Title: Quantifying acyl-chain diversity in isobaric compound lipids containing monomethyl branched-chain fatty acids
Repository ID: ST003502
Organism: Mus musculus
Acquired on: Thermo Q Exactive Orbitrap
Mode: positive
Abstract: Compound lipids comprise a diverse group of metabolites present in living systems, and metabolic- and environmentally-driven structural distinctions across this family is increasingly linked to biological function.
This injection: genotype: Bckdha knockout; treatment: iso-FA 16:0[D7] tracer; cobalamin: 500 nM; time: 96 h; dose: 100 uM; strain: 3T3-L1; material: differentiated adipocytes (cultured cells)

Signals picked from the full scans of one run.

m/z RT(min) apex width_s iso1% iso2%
766.6813 20.74 3.1e5 6 60 -
796.5237 20.74 2.9e5 4 45 -
774.5406 20.75 2.3e6 6 50 -
740.5588 20.75 7.8e5 8 - -
821.6743 20.75 3.6e5 9 61 25
778.5743 20.77 3.1e6 7 47 -
816.6381 20.77 7.1e5 15 - -
800.5554 20.77 5.7e5 8 60 20
734.6030 20.77 3.1e5 5 - -
805.6796 20.77 3.0e5 7 - -
784.5825 20.78 2.5e6 7 43 -
1562.1479 20.78 3.0e5 6 114 53
523.4717 20.80 9.7e5 7 31 -
1550.2104 20.80 9.6e5 6 106 55
1490.1525 20.80 2.9e5 6 78 44
1540.1664 20.81 6.7e5 6 98 56
1598.2066 20.81 4.5e5 5 125 99
796.6204 20.82 1.9e6 7 55 -
634.5396 20.82 1.7e6 7 53 -
826.5710 20.82 1.4e6 7 53 25
563.4640 20.82 6.4e5 8 48 -
705.5590 20.82 6.0e5 9 - -
811.0976 20.82 3.9e5 6 - -
826.6296 20.82 3.3e5 7 64 -
878.5872 20.82 3.1e5 7 68 -
822.6350 20.84 8.3e5 5 52 -
558.5091 20.84 6.5e5 7 45 -
727.5983 20.84 6.5e5 6 63 -
639.4949 20.84 6.1e5 6 39 -
563.6235 20.84 6.1e5 6 40 -
617.5842 20.84 6.0e5 8 37 -
285.2419 20.84 4.8e5 7 28 -
807.6336 20.84 4.7e5 7 43 -
818.5670 20.84 4.1e5 7 33 -
864.6478 20.84 3.9e5 9 67 -
503.4087 20.84 3.1e5 6 - -
660.5553 20.85 2.2e6 7 50 17
979.7569 20.85 3.7e5 9 63 29
753.6130 20.87 2.6e6 6 52 18
567.4978 20.87 2.5e6 5 35 -
